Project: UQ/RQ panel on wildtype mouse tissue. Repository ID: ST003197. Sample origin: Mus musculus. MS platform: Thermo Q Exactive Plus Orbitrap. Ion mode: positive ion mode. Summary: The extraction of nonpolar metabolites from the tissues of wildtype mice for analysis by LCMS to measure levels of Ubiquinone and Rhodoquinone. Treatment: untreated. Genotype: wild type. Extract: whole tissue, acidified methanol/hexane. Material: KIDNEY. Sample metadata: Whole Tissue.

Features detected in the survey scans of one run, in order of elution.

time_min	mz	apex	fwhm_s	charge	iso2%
1.21	856.559	7.5e4	2	-	-
1.21	831.548	7.0e4	1	-	-
1.21	769.852	1.6e5	2	-	-
1.21	840.536	6.9e4	1	-	-
1.21	632.151	6.1e4	2	1	-
1.22	796.565	1.9e5	3	-	-
1.22	824.597	6.9e4	1	-	-
1.22	817.466	5.8e4	2	-	-
1.22	839.533	7.7e4	1	-	-
1.22	822.483	7.8e4	2	-	-
1.22	883.533	5.9e4	2	-	-
1.22	840.550	5.7e4	1	-	-
1.23	824.601	7.5e4	7	-	-
1.23	815.517	1.6e5	11	-	-
1.23	913.584	1.2e5	50	-	-
1.23	763.462	1.2e5	3	-	-
1.23	858.465	7.9e4	1	-	-
1.23	801.683	7.2e4	4	-	-
1.23	891.590	9.6e4	35	-	-
1.23	856.542	8.5e4	1	-	-
1.23	886.554	8.3e4	21	-	-
1.24	796.555	1.6e5	1	-	-
1.24	842.483	7.3e4	20	-	-
1.24	820.580	5.8e4	3	-	-
1.24	847.525	6.6e4	6	-	-
1.25	934.539	7.0e4	5	-	-
1.25	797.568	6.1e4	2	-	-
1.26	840.553	5.8e4	1	-	-
1.26	941.483	8.8e4	27	-	-
1.26	828.517	6.7e4	1	-	-
1.26	856.545	9.4e4	2	-	-
1.26	883.538	6.7e4	1	-	-
1.27	828.534	7.2e4	10	-	-
1.27	796.566	1.6e5	2	-	-
1.27	931.529	6.1e4	2	-	-
1.27	861.548	6.4e4	4	-	-
1.27	840.540	6.6e4	1	-	-
1.27	934.547	6.0e4	1	-	-
1.28	838.526	1.5e5	1	-	-
1.28	769.852	1.4e5	4	-	-
1.28	822.483	8.6e4	2	-	-
1.28	931.539	6.4e4	1	-	-
1.28	907.601	6.3e4	6	-	-
1.28	883.535	6.3e4	1	-	-
1.28	797.027	6.1e4	1	-	-
1.29	783.574	1.9e5	38	-	-
1.29	769.791	9.7e4	1	-	-
1.29	801.681	5.7e4	4	-	-
1.29	792.252	7.3e4	15	-	-
1.29	770.272	7.1e4	17	-	-
1.29	839.522	6.9e4	3	-	-
1.30	816.558	8.5e4	2	-	-
1.30	833.581	6.9e4	17	-	-
1.30	791.037	6.0e4	17	-	-
1.30	816.713	1.1e5	3	-	-
1.30	632.151	1.6e5	3	1	48
1.30	801.701	9.1e4	1	-	-
1.30	637.109	8.2e4	3	-	-
1.31	831.557	1.1e5	6	-	-
1.32	715.925	8.1e4	3	-	-
1.32	813.664	2.1e5	7	-	-
1.32	838.551	1.6e5	7	-	-
1.32	858.507	8.8e4	1	-	-
1.32	856.563	8.8e4	3	-	-
1.32	756.562	8.3e4	3	-	-
1.33	665.451	7.3e4	21	-	-
1.33	856.546	8.4e4	3	-	-
1.33	868.474	7.9e4	1	-	-
1.33	822.463	8.7e4	2	-	-
1.33	785.594	7.9e4	1	-	-
1.33	806.501	2.7e5	3	-	-
1.34	927.531	5.8e4	5	-	-
1.34	816.704	1.1e5	3	-	-
1.34	824.609	6.6e4	1	-	-
1.35	840.551	8.3e4	7	-	-
1.35	833.591	6.2e4	1	-	-
1.35	883.535	7.7e4	2	-	-
1.35	934.540	6.8e4	11	-	-
1.36	763.462	1.4e5	7	-	-
1.36	816.712	1.1e5	6	-	-
1.36	816.546	9.0e4	12	-	-
1.36	806.524	2.6e5	5	-	-
1.36	763.441	1.4e5	2	-	-
1.36	801.700	7.3e4	1	-	-
1.36	855.560	6.0e4	13	-	-
1.37	802.562	8.1e4	4	-	-
1.37	792.042	8.2e4	24	-	-
1.38	769.792	7.7e4	2	-	-
1.38	800.532	7.7e4	5	-	-
1.38	839.545	6.3e4	4	-	-
1.38	801.683	5.8e4	2	-	-
1.38	785.596	7.5e4	1	-	-
1.38	647.457	6.3e4	6	-	-
1.38	806.527	2.5e5	2	-	-
1.38	796.564	1.8e5	8	-	-
1.38	833.580	6.9e4	6	-	-
1.39	925.515	9.4e4	8	-	-
1.39	822.458	8.6e4	2	-	-
1.39	824.595	6.2e4	6	-	-
1.41	801.701	8.0e4	3	-	-
1.41	858.517	9.8e4	1	-	-
1.41	815.539	1.0e5	1	-	-
1.41	769.182	7.9e4	3	-	-
1.41	840.543	6.1e4	1	-	-
1.42	805.561	9.5e4	24	-	-
1.42	763.441	1.3e5	2	-	-
1.42	784.579	1.8e5	1	-	-
1.42	858.486	7.8e4	1	-	-
1.42	796.563	1.8e5	3	-	-
1.42	763.462	1.1e5	8	-	-
1.42	819.578	8.7e4	18	-	-
1.42	822.460	8.6e4	4	-	-
1.43	828.533	7.7e4	10	-	-
1.43	862.616	6.3e4	14	-	-
1.43	803.549	5.7e4	8	-	-
1.43	864.598	1.6e5	36	-	-
1.43	815.516	1.3e5	1	-	-
1.43	931.531	5.8e4	8	-	-
1.43	813.663	2.2e5	9	-	-
1.44	847.526	7.5e4	13	-	-
1.44	824.595	6.3e4	4	-	-
1.44	817.455	5.9e4	2	-	-
1.45	756.562	8.2e4	9	-	-
1.45	868.485	7.7e4	14	-	-
1.45	907.603	6.3e4	8	-	-
1.45	838.551	1.7e5	6	-	-
1.45	872.716	6.7e4	9	-	-
1.46	858.516	1.1e5	1	-	-
1.46	735.573	8.8e4	8	-	-
1.46	806.527	2.4e5	1	-	-
1.46	822.484	6.7e4	2	-	-
1.46	816.704	1.1e5	1	-	-
1.46	865.596	9.3e4	21	-	-
1.46	833.581	7.2e4	3	-	-
1.46	801.681	5.7e4	3	-	-
1.46	813.677	1.9e5	1	-	-
1.46	769.182	8.6e4	1	-	-
1.46	785.596	7.7e4	4	-	-
1.47	832.589	1.5e5	27	-	-
1.47	815.538	1.3e5	3	-	-
1.47	854.573	1.0e5	26	-	-
1.47	816.713	1.0e5	2	-	-
1.47	907.593	5.8e4	2	-	-
1.47	928.588	8.3e4	4	-	-
1.47	839.546	6.5e4	5	-	-
1.48	739.551	9.1e4	1	-	-
1.48	797.571	5.8e4	1	-	-
1.48	801.700	7.7e4	2	-	-
1.48	647.457	6.1e4	7	-	-
1.48	838.551	1.6e5	2	-	-
1.48	747.574	6.3e4	8	-	-
1.48	785.596	7.9e4	0	-	-
1.49	884.536	9.6e4	20	-	-
1.49	891.588	8.6e4	7	-	-
1.49	847.037	5.7e4	11	-	-
1.49	800.024	9.9e4	6	1	-
1.50	806.523	2.3e5	3	-	-
1.50	828.534	6.4e4	1	1	-
1.50	797.571	6.2e4	2	-	-
1.50	769.181	6.7e4	18	-	-
1.50	803.562	6.2e4	2	-	-
1.50	781.562	9.5e4	8	-	-
1.50	817.469	6.3e4	3	-	-
1.51	801.683	6.9e4	7	-	-
1.51	822.480	5.9e4	1	-	-
1.52	992.563	6.2e4	2	-	-
1.52	816.716	8.0e4	1	-	-
1.53	991.547	8.7e4	2	-	-
1.53	883.536	9.2e4	18	-	-
1.53	858.516	1.4e5	8	-	-
1.53	800.533	8.0e4	5	2	-
1.53	856.536	8.0e4	2	-	-
1.53	790.038	6.1e4	6	-	-
1.53	756.569	5.7e4	1	-	-
1.53	882.514	6.5e4	5	-	-
1.53	638.905	6.2e4	3	-	-
1.53	800.514	1.0e5	3	-	-
1.54	828.518	1.0e5	3	-	-
1.54	817.449	7.4e4	2	-	-
1.54	822.488	6.1e4	2	-	-
1.54	637.906	1.1e5	3	2	-
1.54	851.553	8.6e4	1	-	-
1.54	815.536	9.5e4	2	-	-
1.55	809.521	1.7e5	12	-	-
1.55	704.575	6.2e4	1	-	-
1.55	851.042	7.4e4	2	-	-
1.56	785.505	1.4e5	1	-	-
1.56	790.042	6.3e4	2	-	-
1.56	844.530	1.0e5	11	-	-
1.56	825.477	6.7e4	1	-	-
1.57	806.517	1.8e5	5	-	-
1.57	851.040	1.2e5	4	-	-
1.57	856.519	8.6e4	3	-	-
1.57	853.527	6.7e4	12	-	-
1.57	814.653	1.3e5	3	-	-
1.57	822.498	6.0e4	2	-	-
1.57	763.458	1.6e5	1	-	-
1.57	828.526	9.6e4	1	-	-
1.57	850.523	7.0e4	3	-	-
1.57	848.525	6.6e4	5	-	-
1.57	802.562	1.0e5	12	-	-
1.57	789.044	1.0e5	5	-	-
1.57	841.051	9.2e4	10	-	-
1.57	925.512	8.8e4	7	1	-
1.57	815.032	6.2e4	7	-	-
1.57	904.500	8.5e4	1	-	-
1.57	826.022	6.5e4	5	-	-
1.58	839.536	2.8e5	11	1	-
1.58	829.530	5.8e4	1	-	-
1.58	800.524	1.1e5	1	-	-
1.58	862.511	7.6e4	3	-	-
1.58	824.485	5.9e4	4	-	-
1.58	857.531	5.8e4	16	-	-
1.58	768.929	1.0e5	2	1	-
1.58	828.515	8.7e4	1	-	-
1.58	818.565	8.1e4	1	-	-
1.58	854.570	8.0e4	3	-	-
1.58	805.550	7.9e4	4	-	-
1.58	906.495	6.3e4	5	-	-
1.58	723.490	6.1e4	11	-	-
1.58	777.031	5.8e4	5	1	-
1.58	749.491	2.6e5	7	-	-
1.58	784.042	2.6e5	10	-	-
1.58	840.049	2.1e5	10	2	-
1.58	827.520	8.5e4	11	-	-
1.58	800.025	1.2e5	12	-	-
1.58	861.541	9.7e4	14	-	-
1.58	799.022	5.8e4	4	-	-
1.59	793.039	1.6e5	9	1	-
1.59	852.039	1.1e5	9	-	-
1.59	905.504	8.8e4	7	-	-
1.59	845.541	7.6e4	10	-	-
1.59	797.022	7.5e4	3	-	-
1.59	805.558	6.3e4	1	-	-
1.59	852.506	1.4e5	40	-	-
1.59	791.030	1.2e5	7	-	-
1.59	828.527	9.2e4	1	-	-
1.59	814.025	9.0e4	6	-	-
1.59	802.042	7.3e4	9	-	-
1.59	779.028	6.2e4	5	-	-
1.59	851.547	1.2e5	10	-	-
1.59	864.592	1.1e5	2	-	-
1.59	776.066	6.3e4	2	-	-
1.59	789.048	1.3e5	9	-	-
1.59	785.044	9.4e4	9	-	-
1.60	804.031	7.7e4	8	-	-
1.60	860.521	1.3e5	14	-	-
1.60	797.552	6.0e4	1	-	-
1.60	826.488	1.2e5	8	-	-
1.60	797.523	8.1e4	2	-	-
1.60	817.474	7.3e4	1	-	-
1.60	827.029	5.9e4	7	-	-
1.60	815.514	7.4e4	1	-	-
1.60	856.512	7.3e4	1	-	-
1.60	633.353	6.5e4	4	-	-
1.61	854.579	8.0e4	1	-	-
1.61	801.038	6.4e4	6	-	-
1.61	704.586	6.0e4	2	-	-
1.61	768.028	1.1e5	10	-	-
1.61	614.378	7.5e4	3	2	-
1.61	853.525	7.4e4	5	-	-
1.61	848.531	6.2e4	7	-	-
1.61	829.530	6.1e4	2	-	-
1.61	782.037	5.9e4	5	-	-
1.61	800.513	9.4e4	2	-	-
1.61	626.868	7.0e4	4	-	-
1.61	825.479	6.4e4	2	-	-
1.62	815.530	6.8e4	0	-	-
1.62	616.175	2.2e5	12	1	13
1.62	813.535	1.9e5	51	-	-
1.62	856.526	8.4e4	1	-	-
1.62	886.549	7.7e4	9	-	-
1.62	768.781	2.5e5	9	1	-
1.62	841.545	8.6e4	10	-	-
1.62	816.697	6.8e4	3	-	-
1.62	839.045	1.9e5	10	-	-
1.62	790.048	6.7e4	3	-	-
1.62	776.048	5.9e4	4	-	-
1.63	803.528	8.4e4	1	-	-
1.63	854.575	8.7e4	5	-	-
1.63	797.034	7.3e4	8	-	-
1.63	768.929	1.0e5	1	-	-
1.63	832.580	8.3e4	1	-	-
1.63	797.558	6.3e4	1	-	-
1.64	814.653	1.3e5	2	-	-
1.64	816.716	6.5e4	2	-	-
1.64	814.017	6.5e4	1	-	-
1.64	834.592	1.7e5	5	-	-
1.64	858.508	1.2e5	3	-	-
1.64	856.525	7.9e4	1	-	-
1.64	864.585	1.2e5	1	-	-
1.64	815.518	9.0e4	5	-	-
1.64	768.179	8.0e4	1	-	-
1.64	801.536	6.9e4	2	-	-
1.65	807.499	1.3e5	4	-	-
1.65	826.488	1.0e5	6	-	-
1.65	818.591	8.0e4	2	-	-
1.65	800.540	7.9e4	1	2	-
1.65	814.030	6.2e4	2	-	-
1.66	800.508	9.4e4	1	-	-
1.66	816.699	8.9e4	2	-	-
1.66	905.588	8.0e4	2	-	-
1.66	853.532	7.1e4	1	-	-
1.66	835.597	9.4e4	9	-	-
1.67	847.524	8.1e4	16	-	-
1.67	934.536	7.8e4	24	-	-
1.67	822.483	5.9e4	2	-	-
1.68	704.586	7.3e4	3	-	-
1.68	848.039	6.3e4	7	-	-
1.68	853.530	7.7e4	11	-	-
1.68	806.538	1.6e5	2	-	-
1.68	833.581	7.9e4	4	-	-
1.69	900.596	9.4e4	3	-	-
1.69	818.568	8.9e4	6	-	-
1.69	858.613	2.1e5	2	-	-
1.69	878.613	1.3e5	3	-	-
1.69	863.568	9.0e4	8	-	-
1.69	818.594	8.9e4	3	-	-
1.69	797.562	7.7e4	1	-	-
1.69	891.586	6.5e4	9	-	-
1.69	914.567	7.7e4	9	-	-
1.69	926.518	6.7e4	5	-	-
1.70	851.041	7.6e4	3	-	-
1.70	800.018	9.0e4	1	-	-
1.70	696.540	6.4e4	3	-	-
1.70	913.584	1.2e5	141	-	-
1.70	828.524	9.0e4	2	1	-
1.70	749.527	1.6e5	54	-	-
1.70	906.606	8.8e4	7	-	-
1.70	817.447	8.4e4	9	-	-
1.70	884.536	7.4e4	4	-	-
1.70	928.584	6.4e4	2	-	-
1.71	800.025	9.7e4	5	-	-
1.71	701.412	6.2e4	2	-	-
1.71	927.517	5.8e4	13	-	-
1.71	739.559	6.7e4	7	-	-
1.71	765.532	1.1e5	10	-	-
1.71	841.542	6.7e4	1	-	-
1.71	803.546	6.5e4	1	-	-
1.71	891.596	6.0e4	1	-	-
1.72	828.517	8.8e4	1	-	-
1.72	806.540	1.8e5	1	-	-
1.72	800.533	8.8e4	11	-	-
1.72	815.512	8.7e4	1	-	-
1.72	816.699	8.9e4	2	-	-
1.72	788.020	2.5e5	70	-	-
1.72	763.577	6.8e4	6	-	-
1.73	797.558	6.4e4	1	-	-
1.73	789.040	7.7e4	2	-	-
1.73	847.037	6.5e4	10	-	-
1.73	818.570	8.2e4	1	-	-
1.73	739.547	7.3e4	3	-	-
1.73	856.553	6.8e4	2	-	-
1.73	807.502	1.2e5	1	-	-
1.73	861.546	7.5e4	2	-	-
1.73	826.502	6.1e4	3	-	-
1.74	828.526	7.2e4	4	-	-
1.74	816.716	8.0e4	1	-	-
1.74	807.513	1.2e5	1	-	-
1.75	768.931	1.1e5	3	-	-
1.75	818.595	1.0e5	43	-	-
1.75	803.554	6.9e4	1	-	-
1.75	884.541	7.3e4	3	-	-
1.75	927.516	6.6e4	2	-	-
1.75	763.460	1.8e5	4	-	-
1.75	856.545	7.0e4	1	-	-
1.76	926.521	7.1e4	7	-	-
1.76	816.541	6.7e4	12	-	-
1.76	747.581	6.3e4	2	-	-
1.77	863.576	8.9e4	7	-	-
1.77	884.543	8.3e4	4	-	-
1.77	763.585	8.1e4	3	-	-
1.77	763.443	1.5e5	3	-	-
1.78	805.558	8.3e4	12	-	-
1.78	816.715	9.4e4	6	-	-
1.78	854.570	8.5e4	9	-	-
1.79	833.578	6.8e4	9	-	-
1.79	785.597	8.5e4	2	-	-
1.79	803.562	7.1e4	1	-	-
1.79	941.485	6.8e4	14	-	-
1.79	800.024	8.6e4	9	-	-
1.79	858.488	7.3e4	1	-	-
1.79	855.560	5.9e4	3	-	-
1.79	784.577	1.9e5	1	-	-
1.79	858.507	6.7e4	1	-	-
1.80	817.469	7.0e4	6	-	-
1.80	801.701	6.6e4	2	-	-
1.80	819.588	6.1e4	1	-	-
1.81	770.443	9.0e4	1	-	-
1.81	768.093	7.0e4	24	-	-
1.81	797.571	6.5e4	2	-	-
1.81	824.597	7.5e4	10	-	-
1.81	868.488	7.0e4	31	-	-
1.81	847.528	6.4e4	4	-	-
1.81	809.603	2.7e5	2	-	-
1.81	768.932	9.6e4	2	-	-
1.81	739.559	7.4e4	6	-	-
1.81	838.553	1.6e5	1	-	-
1.82	807.527	1.2e5	2	-	-
1.82	860.604	9.8e4	2	-	-
